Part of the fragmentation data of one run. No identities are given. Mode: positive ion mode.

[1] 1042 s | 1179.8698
#Ion m/z	I
962.9025	100.0
1161.9270	32.5
961.8946	16.4
835.8102	7.1
1147.9402	5.7
1143.4380	3.9
1103.8127	3.4
760.7928	2.5
1036.0660	2.4
512.3889	2.3
901.6378	2.3
911.6952	2.2
1043.9451	2.2
1144.1398	2.1
813.6996	2.1
735.5375	2.0

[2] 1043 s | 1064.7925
#Ion m/z	I
609.3963	100.0
507.4156	81.6
592.5045	58.1
591.3889	46.3
620.4982	39.6
314.2065	34.8
496.3094	33.9
627.4063	31.9
296.1970	30.6
201.1229	30.3
397.2452	28.8
410.3980	26.6
525.4235	22.3
438.3938	22.0
478.3010	19.4
173.1284	17.7
427.2896	16.1
468.3169	14.3
581.3981	13.9
574.4974	13.2
310.2118	13.1
183.1124	12.7
409.2807	12.5
638.5115	12.1
510.3297	11.8
450.3095	11.7
489.4075	11.7
268.2016	11.2
379.2354	10.6
514.3160	10.4
383.2271	10.3
733.5836	10.1
563.3932	10.0
381.2833	9.3
599.3978	8.9
231.1697	8.8

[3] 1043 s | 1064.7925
#Ion m/z	I
627.4291	100.0
609.4348	38.0
1046.8608	31.9
933.7838	7.2
558.3987	4.9
591.4191	4.0
915.8711	3.6
645.5665	2.8
1047.7753	2.8
628.1818	2.6

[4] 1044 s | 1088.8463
#Ion m/z	I
1070.8647	100.0
1052.8585	50.5
1034.9480	2.1

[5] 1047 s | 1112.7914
#Ion m/z	I
661.4237	100.0
643.3840	23.7
1094.7809	17.4
647.3832	7.5
629.3129	5.9
625.4514	5.2
947.9331	4.5
675.3829	3.8
657.5412	2.5
929.7018	2.4
1068.8690	2.2
766.6997	2.1

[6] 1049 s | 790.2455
#Ion m/z	I
184.0729	100.0
132.1014	24.0
647.4167	6.9
572.4461	6.7
109.0995	6.3
523.1918	6.1
141.0363	5.8
495.2417	5.5
322.8346	5.5
696.5031	5.4
576.7568	5.3
719.5049	5.3
313.2841	5.1
672.8707	4.8
169.1089	4.7

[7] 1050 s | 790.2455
#Ion m/z	I
772.6817	100.0
503.0388	52.3
771.8459	46.2
741.2252	34.7
429.0863	31.1
755.3906	24.6
281.0670	17.1
445.0831	13.8
371.1634	13.5
754.5757	12.8
740.5269	10.5
354.9400	9.7
519.2090	8.8
633.4934	5.6
730.2005	5.1
773.4246	4.8
184.0884	4.7
758.6965	4.6
496.4713	4.3
732.5221	4.0
746.5848	4.0
544.3101	4.0
727.7952	3.9
744.5475	3.8
722.5264	3.5
520.3434	3.0
341.0702	3.0
745.6724	2.9
688.6631	2.8
478.2186	2.8
297.0653	2.8
649.5770	2.7
537.4940	2.6
725.2896	2.6
518.3760	2.6
501.8071	2.5

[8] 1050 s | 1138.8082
#Ion m/z	I
661.4695	100.0
1120.8164	26.8
643.4662	23.8
675.4004	9.3
625.3176	4.7
973.7349	3.7
1102.9156	3.1
1080.8461	2.8

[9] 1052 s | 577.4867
#Ion m/z	I
367.2607	100.0
559.5412	64.9
558.5670	33.1
265.2190	14.4
211.1718	14.2
327.3012	10.1
156.9382	8.9
541.5135	8.1
560.4074	5.9
251.2242	5.8
313.2859	5.6
239.2386	4.4
531.5571	3.9
247.1822	3.5
521.3585	3.4
321.3362	3.3
311.2668	3.3
139.0007	3.0
503.5964	2.9
177.0399	2.9
149.1514	2.8
141.1479	2.7
135.1618	2.6
549.5779	2.6
509.4237	2.5
519.4717	2.4
533.5178	2.4
307.3203	2.3
493.4434	2.3
237.2095	2.3
341.3258	2.2
127.0559	2.1
323.3227	2.1
233.1552	2.1
151.1671	2.1
177.9760	2.1

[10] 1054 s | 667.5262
#Ion m/z	I
649.5837	100.0
513.5648	78.8
593.5319	59.6
269.2130	57.7
379.3246	41.5
495.5022	41.4
648.6065	25.3
285.1985	22.9
303.2078	20.0
410.3858	20.0
397.3504	19.0
439.2897	16.0
457.2833	16.0
210.9917	13.7
267.2530	11.0
631.6362	9.2
411.3171	8.1
365.2205	7.2
401.3456	7.2
512.7371	6.7
543.1451	6.6
592.8554	6.5
154.9167	6.4
650.4429	6.1
299.1625	5.3
384.3051	5.2
403.3718	5.2
337.2704	4.8
327.2068	4.6
635.5742	4.2
322.3325	4.1
323.2853	4.0
385.2939	3.8
425.4650	3.8
249.2430	3.8
402.3323	3.7

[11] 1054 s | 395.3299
#Ion m/z	I
377.3482	100.0
269.1814	43.8
311.1973	27.9
395.3275	20.0
297.1921	16.4
255.2348	16.3
241.1603	15.1
359.3309	14.5
159.0828	13.8
325.2878	13.2
173.0485	12.3
247.2062	12.1
283.2451	10.7
337.2363	10.6
271.0962	9.7
227.2068	9.5
145.0474	8.7
199.0734	8.2
299.2147	7.8
213.1837	7.8
187.2022	7.6
133.0849	7.4
147.0488	7.3
339.3261	7.1
293.2274	7.1
313.2540	6.5
287.2919	5.8
201.1491	5.8
161.1422	5.5
215.1505	5.5
189.1024	5.3
261.2434	5.2
275.2596	5.0
367.3657	5.0
295.3231	4.9
353.3608	4.5

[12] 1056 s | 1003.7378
#Ion m/z	I
143.0701	100.0
839.0776	28.9
547.4410	26.7
569.7529	25.9
498.4950	24.8
852.6801	23.7
543.7254	23.4
436.9232	22.1

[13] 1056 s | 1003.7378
#Ion m/z	I
985.8126	100.0
984.9167	23.3
967.9503	16.6
986.8827	14.6
945.6987	13.0
971.7388	11.5
725.4697	10.5
927.8084	8.1
940.8041	7.5
968.9879	6.4
959.7702	6.0
950.0489	4.8
935.7833	4.7
950.8204	4.2
909.6237	4.1
995.0683	3.8
958.7703	3.8
902.8564	3.7
847.9363	3.5
599.5809	3.5
867.9613	3.3
974.7708	3.1
565.6174	3.1
881.4566	3.0
903.8271	3.0
765.8812	2.9
677.0006	2.8
972.7484	2.8
743.6548	2.8
665.3865	2.8
677.6494	2.8
975.6566	2.8
606.5144	2.7

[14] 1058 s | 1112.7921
#Ion m/z	I
661.3737	100.0
643.3953	45.8
1094.8529	26.7
675.4495	19.4
657.4509	8.3
592.4589	4.7
625.4383	4.5
947.7867	3.6
679.4296	2.7
662.1899	2.6

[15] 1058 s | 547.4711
#Ion m/z	I
529.4905	100.0
547.4743	59.6
237.1382	45.1
530.4408	17.7
511.5129	14.9
479.3127	10.9
219.2415	10.1
293.1941	9.9
528.6617	8.5
473.4232	8.2
465.2727	8.1
491.4357	5.8
135.0360	5.7
149.0682	4.5
121.1069	3.5
423.3359	3.3
519.5334	3.1
487.5067	2.7
501.4666	2.6
137.0326	2.6
123.0479	2.6
163.1474	2.6
367.3823	2.5
489.4831	2.3
463.4411	2.3
505.4663	2.2
277.3092	2.2
238.1794	2.2
517.5808	2.1
483.5098	2.0
343.2996	2.0

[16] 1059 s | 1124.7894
#Ion m/z	I
1124.7982	100.0
618.5243	11.9
533.4351	11.6
436.4090	8.4
643.3804	8.1
600.5164	7.8
464.4080	7.5
201.1212	7.4
825.6965	7.4
1048.8544	7.0
624.3328	6.9
444.2803	6.7
97.0851	6.2
495.3016	6.0
129.1674	5.9
267.2253	5.7
720.1558	5.3
221.0020	5.2
268.9662	4.9

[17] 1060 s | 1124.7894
#Ion m/z	I
661.3906	100.0
643.4000	46.3
1106.8745	23.2
625.5353	5.5
592.4596	4.5
959.7476	3.4
647.4109	3.2
1088.8933	2.6
679.4838	2.4
662.1250	2.4

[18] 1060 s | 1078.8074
#Ion m/z	I
627.4462	100.0
1060.8442	35.8
609.4005	17.2
1061.9139	5.7
965.7719	4.0
1046.8455	2.9
947.8684	2.9
591.4327	2.7
1020.9044	2.6
1042.8610	2.3

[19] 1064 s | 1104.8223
#Ion m/z	I
627.3702	100.0
1086.9031	63.6
1046.8477	26.1
609.4990	19.3
1068.9862	7.8
641.4716	7.1
973.9384	6.5
826.6669	3.2
591.4540	3.2
1036.7493	3.1
623.4207	3.0

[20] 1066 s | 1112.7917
#Ion m/z	I
1112.7861	100.0
606.5115	15.6
625.3688	10.0
643.3707	9.7
521.4326	9.1
1031.9675	7.5
616.5347	7.0
588.5097	6.6
678.0129	6.5
443.1960	6.2
946.2032	6.2
1086.7050	5.5
182.1821	5.3
277.8078	5.2
453.7650	5.1
809.8210	4.6

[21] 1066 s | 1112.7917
#Ion m/z	I
661.3768	100.0
643.3978	42.1
1094.8795	25.1
675.3909	20.5
647.3578	11.7
657.4587	8.4
629.4528	6.2
592.4365	5.5
625.3754	4.6
947.8534	3.7
1094.2312	3.2
662.0472	3.2

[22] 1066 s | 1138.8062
#Ion m/z	I
547.4479	100.0
632.5347	96.0
643.3849	66.1
187.1455	46.1
478.4268	36.3
536.1304	36.0
190.9684	34.2
371.8756	32.8
450.4248	32.7
697.3165	32.3
163.0671	31.5
91.9776	31.1
910.4380	31.0
561.7888	30.7
1104.5985	30.7
436.9341	29.1
186.1555	28.9
96.0894	28.4
91.9566	27.4
148.8541	26.6
271.9638	25.1

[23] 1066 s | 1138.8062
#Ion m/z	I
661.4874	100.0
643.4561	51.7
1120.8921	24.4
675.4737	20.0
657.4487	10.3
625.4291	5.5
592.4201	4.9
973.8203	4.4
1081.0222	3.8
679.4907	2.4
955.8014	2.2
628.4979	2.1
1102.9270	2.1

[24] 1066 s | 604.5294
#Ion m/z	I
586.5042	100.0
265.1751	56.9
321.2356	22.9
568.5219	18.8
550.3984	17.2
585.5964	16.2
266.1799	14.7
532.4805	13.8
247.1944	11.7
529.5615	10.2
322.1985	8.7
587.4598	8.3
530.5491	7.1
491.3746	6.8
473.4986	4.7
135.1001	4.5
248.2878	3.6
317.2637	3.4
151.1081	3.0
303.2895	2.8
149.0359	2.8
191.1703	2.7
163.1269	2.7
567.6249	2.3
435.3932	2.3
395.3998	2.1
547.5545	2.0

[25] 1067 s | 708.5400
#Ion m/z	I
276.2680	100.0
184.0730	45.9
510.4658	37.7
252.2318	37.4
482.4710	19.2
348.2890	16.3
528.4763	15.9
498.4664	15.1
259.2415	12.9
294.2785	11.5
185.0767	9.5
512.4823	7.2
530.4919	6.5
318.2782	5.0
235.2052	4.5
330.2789	4.2
95.0850	4.1
133.1009	4.0
109.1008	3.8
147.1165	3.7
366.2995	3.7
97.1007	3.3
186.0773	3.2
135.1166	2.6
119.0852	2.6
105.0694	2.4
217.1945	2.2
121.1010	2.2
123.1165	2.1

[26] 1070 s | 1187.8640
#Ion m/z	I
1169.8779	100.0
1129.8741	28.3
1170.8113	22.7
663.9302	17.0
1156.0792	16.6
1128.0226	16.4
791.6409	16.1
1151.8956	15.7
843.9327	9.7
1111.8835	9.3
486.4318	8.9
943.9499	8.5
1108.5354	8.1
1126.0273	8.1
1002.8837	8.0
642.0214	7.2
741.6196	7.1
628.5481	7.0
1011.8810	6.3
960.8605	6.1
780.6182	6.1
967.4028	5.9
1134.1603	5.7
739.9378	5.6
1085.8733	5.4
1128.6886	5.4
1116.3711	5.3
946.0213	5.3
776.7661	5.3
908.4158	5.1
1091.8835	5.0
903.7011	5.0
1059.0029	4.9
762.5049	4.8
1031.8910	4.6
909.8224	4.6

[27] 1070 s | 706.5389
#Ion m/z	I
689.5349	100.0
184.0142	94.1
688.8425	37.7
565.5256	14.4
687.7041	8.2
429.2620	5.4
670.6319	3.2
631.6212	2.2

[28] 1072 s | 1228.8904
#Ion m/z	I
1211.9626	100.0
729.7064	39.5
760.7788	34.4
761.8104	25.3
728.8138	21.7
706.5056	18.9
1171.9133	18.3
1185.8757	14.7
813.8454	11.7
1193.9813	9.7
824.8301	9.6
1198.0851	9.6
954.7303	9.3
852.0020	9.3
1112.9568	8.8
889.7093	8.8
705.5181	8.6
857.7458	8.4
1100.8812	8.3
1059.8710	8.3
799.3075	8.0
1040.9957	7.9
663.7545	7.7
645.9792	7.6
807.7025	7.5
861.8885	7.4
549.5385	7.4
310.1679	7.0
282.2577	6.8
775.6586	6.8
1081.8292	6.8
1085.1077	6.7
1063.0481	6.7
480.4712	6.6
1075.8318	6.5
887.6686	6.5

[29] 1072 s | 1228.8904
#Ion m/z	I
1210.9808	100.0
728.7964	69.6
760.8595	48.3
953.8401	12.6
1101.0005	11.2
1193.0096	10.7
874.7258	10.7
824.6835	9.4
1111.9305	9.4
815.5277	9.3
660.7642	9.2
714.6555	8.5
1171.2185	7.6
949.0633	7.1
1100.2905	7.1
1153.0903	7.0
1074.9773	6.8
1143.1383	6.7
1142.0538	6.7
506.5581	6.6
1011.3337	6.6
1026.5426	6.6
1154.6786	6.5
1038.9812	6.5
892.9630	6.5
980.6430	6.2
941.6703	6.1
1212.0890	6.1
1097.9399	5.9
646.5314	5.8
1024.8518	5.7
533.4604	5.4
950.7552	5.4
696.5838	5.3
883.0743	5.3
827.5595	5.2

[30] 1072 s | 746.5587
#Ion m/z	I
184.0246	100.0
185.0006	32.0
728.6841	20.1
186.0813	10.9
727.7489	3.7
522.4163	3.6
710.6999	2.2
621.6317	2.1

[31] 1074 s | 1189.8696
#Ion m/z	I
1171.9248	100.0
1153.8823	27.0
1172.9814	15.0
891.0058	11.5
794.9374	10.4
1131.8385	9.8
1137.0032	9.6
1146.1879	9.5
1051.7325	9.4
1081.9950	8.1
911.5586	7.9
1101.4413	7.8
1129.9274	7.5
1115.0778	7.1
1103.4426	6.7
985.7396	6.6
1111.7935	6.6
740.5480	6.5
853.5048	6.5
1017.4459	6.4
571.6144	5.9
640.5966	5.9
1157.8030	5.7
817.5808	5.5
1120.7793	5.2
1127.7421	5.2
695.4585	5.0
749.6432	5.0
672.6714	4.9
1136.1199	4.7
903.8783	4.6
728.1211	4.5
912.6780	4.5
533.5800	4.5
741.6919	4.4
984.2644	4.3

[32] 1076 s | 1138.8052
#Ion m/z	I
661.4210	100.0
643.3885	49.6
1120.9355	27.5
1081.0084	7.0
625.4512	6.4
675.4785	4.9
592.3714	4.9
973.8435	3.9
1080.3341	3.3
662.1816	2.8
657.5942	2.6

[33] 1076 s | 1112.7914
#Ion m/z	I
661.4102	100.0
643.3674	50.9
1094.7810	38.4
647.4283	24.2
629.3442	11.1
592.2750	4.2
675.4298	4.1
625.4282	3.2
947.7417	3.1
929.7700	2.7
1076.8666	2.6
679.4025	2.5

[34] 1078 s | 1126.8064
#Ion m/z	I
661.4130	100.0
643.4120	23.1
1108.8315	20.2
625.3914	4.3
675.5355	4.3
1109.4323	3.9
689.4924	2.9
1090.8705	2.2

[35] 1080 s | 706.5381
#Ion m/z	I
183.9967	100.0
689.5361	31.0
688.7656	16.0
687.6617	4.0
429.3702	2.6

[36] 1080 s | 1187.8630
#Ion m/z	I
1169.8605	100.0
1130.0072	70.7
1129.1204	35.9
663.5163	35.0
662.4812	29.1
664.5184	15.2
742.2633	10.9
1152.0791	10.9
1143.8817	10.0
1123.9655	9.1
775.4681	9.1
1160.0385	8.0
1109.6683	7.8
661.3463	7.4
1056.9556	6.8
582.4875	6.7
1006.1418	6.5
865.9995	6.4
792.8074	6.4
909.7285	6.3
1179.3071	5.9
1124.9493	5.2
743.6981	5.2
659.7586	5.1
392.3485	5.1
796.9698	5.0
887.4483	5.0
837.4978	4.9
1156.0526	4.9
1018.7996	4.8
925.5692	4.5
857.7081	4.5
1118.0697	4.4
592.5550	4.2
813.8179	4.2
685.3832	4.1

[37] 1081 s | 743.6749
#Ion m/z	I
685.6499	100.0
184.0018	84.1
667.6502	64.5
725.5910	31.0
726.6084	10.6
686.6544	5.8
707.6981	4.7
724.5861	4.4
668.7447	4.4
631.6472	3.1

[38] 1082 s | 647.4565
#Ion m/z	I
591.4337	100.0
339.2957	16.3
619.5125	16.2
535.4066	14.9
395.3846	7.0
629.6130	6.3
563.4981	5.1
401.2805	3.8
381.4298	3.5

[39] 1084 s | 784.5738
#Ion m/z	I
183.9908	100.0
184.9837	28.2
185.9993	11.7
766.8151	6.4
594.7048	4.3

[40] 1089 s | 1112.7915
#Ion m/z	I
661.4274	100.0
643.4141	46.5
1094.8799	18.0
625.4431	5.3
592.4644	3.5
947.9030	2.9
929.8291	2.2

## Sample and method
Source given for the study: soil microbial community
Mass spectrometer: LTQ Orbitrap Velos Pro
This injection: material: arid grassland soil; time: 0 min after wet-up; treatment: dry soil, no rewetting; method: LC-MS/MS positive mode, reversed-phase lipidomics
Study: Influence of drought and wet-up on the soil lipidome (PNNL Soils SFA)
